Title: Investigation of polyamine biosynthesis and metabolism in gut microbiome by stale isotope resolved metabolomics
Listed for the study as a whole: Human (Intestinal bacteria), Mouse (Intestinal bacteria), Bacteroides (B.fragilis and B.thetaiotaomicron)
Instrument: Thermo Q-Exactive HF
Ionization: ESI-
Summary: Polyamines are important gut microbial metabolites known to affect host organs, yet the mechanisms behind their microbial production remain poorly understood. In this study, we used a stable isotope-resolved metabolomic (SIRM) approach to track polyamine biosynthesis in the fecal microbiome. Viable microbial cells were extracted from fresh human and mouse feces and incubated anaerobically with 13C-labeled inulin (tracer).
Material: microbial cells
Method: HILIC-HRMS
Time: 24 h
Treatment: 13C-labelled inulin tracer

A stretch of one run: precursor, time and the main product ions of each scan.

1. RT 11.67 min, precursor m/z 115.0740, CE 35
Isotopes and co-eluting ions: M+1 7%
59.0118(1) 71.0117(17) 71.0481(1)
83.0116(22) 115.0741(100)

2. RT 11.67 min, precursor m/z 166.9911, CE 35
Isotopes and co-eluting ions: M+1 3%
68.9936(100) 166.9911(6)

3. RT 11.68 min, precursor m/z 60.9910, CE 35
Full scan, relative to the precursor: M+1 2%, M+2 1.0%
60.9911(100)

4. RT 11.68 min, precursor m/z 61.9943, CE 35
60.9911(100) 61.9863(53)

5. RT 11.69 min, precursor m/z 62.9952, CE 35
61.9863(100) 62.9953(7)

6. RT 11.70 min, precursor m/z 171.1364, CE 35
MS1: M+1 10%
78.9567(2) 96.9577(2) 99.9232(1)
127.0741(7) 128.0770(1) 171.1366(100)

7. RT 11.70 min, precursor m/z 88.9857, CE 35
59.0117(3) 60.9910(100) 73.0093(3)
88.9858(57)

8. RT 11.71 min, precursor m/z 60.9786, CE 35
60.9910(100)

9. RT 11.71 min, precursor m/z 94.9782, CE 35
76.9678(68) 77.9673(3) 94.9783(100)

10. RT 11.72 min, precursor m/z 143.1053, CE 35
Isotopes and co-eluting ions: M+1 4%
59.0120(1) 78.9979(1) 79.9553(1)
99.9233(4) 143.1053(100)

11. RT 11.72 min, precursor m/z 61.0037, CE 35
60.9911(100)

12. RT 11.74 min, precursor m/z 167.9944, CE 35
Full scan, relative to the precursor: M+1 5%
68.9936(100) 69.9969(3)

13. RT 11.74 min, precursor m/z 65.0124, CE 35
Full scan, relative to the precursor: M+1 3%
63.9905(1) 64.0046(1) 65.0124(100)

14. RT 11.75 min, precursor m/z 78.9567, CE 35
78.9167(2) 78.9568(100)

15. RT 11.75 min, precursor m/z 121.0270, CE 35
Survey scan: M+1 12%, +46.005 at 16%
93.0323(100) 94.0355(5) 121.0271(41)

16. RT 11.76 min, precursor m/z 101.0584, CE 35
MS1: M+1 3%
56.9938(7) 60.9910(3) 101.0585(100)

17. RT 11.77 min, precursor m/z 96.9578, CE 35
78.9568(100) 96.9578(14)

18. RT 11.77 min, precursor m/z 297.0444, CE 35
74.9885(3) 92.9989(3) 149.0071(99)
150.0068(8) 223.0256(6) 264.9820(54)
265.9824(10) 281.0134(28) 282.0138(6)
282.9924(9) 297.0446(100)

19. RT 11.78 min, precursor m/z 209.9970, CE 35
68.9938(100) 104.9935(23) 121.0270(45)
166.0518(44) 166.9914(22) 170.9854(24)

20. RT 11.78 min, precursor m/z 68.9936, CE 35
68.0120(1) 68.9936(100)

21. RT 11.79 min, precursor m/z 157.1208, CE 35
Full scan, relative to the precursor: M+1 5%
57.0324(1) 71.0116(1) 78.9567(1)
90.9690(1) 97.0634(2) 113.0581(1)
113.9993(1) 157.1209(100)

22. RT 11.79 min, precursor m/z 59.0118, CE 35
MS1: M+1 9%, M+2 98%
57.9737(1) 59.0118(100)

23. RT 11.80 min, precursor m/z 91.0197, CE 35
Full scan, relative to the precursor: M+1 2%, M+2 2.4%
59.9652(5) 74.9885(100) 75.9600(5)
75.9881(4) 91.0198(27)

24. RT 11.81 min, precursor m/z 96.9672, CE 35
78.9568(100) 96.9673(21)

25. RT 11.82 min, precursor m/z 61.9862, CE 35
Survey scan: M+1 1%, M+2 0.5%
60.9911(100) 61.9863(43)

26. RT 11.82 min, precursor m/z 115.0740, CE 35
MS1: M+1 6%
59.0117(2) 71.0116(13) 83.0116(24)
84.0148(1) 115.0741(100)

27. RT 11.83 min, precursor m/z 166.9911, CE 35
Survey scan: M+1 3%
68.9936(100) 166.9912(7)

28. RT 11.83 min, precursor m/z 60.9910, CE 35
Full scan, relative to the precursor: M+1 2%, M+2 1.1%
60.9911(100)

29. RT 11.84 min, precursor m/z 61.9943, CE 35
60.9911(100) 61.9863(51)

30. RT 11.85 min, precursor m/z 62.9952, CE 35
61.9863(100) 62.9953(8)
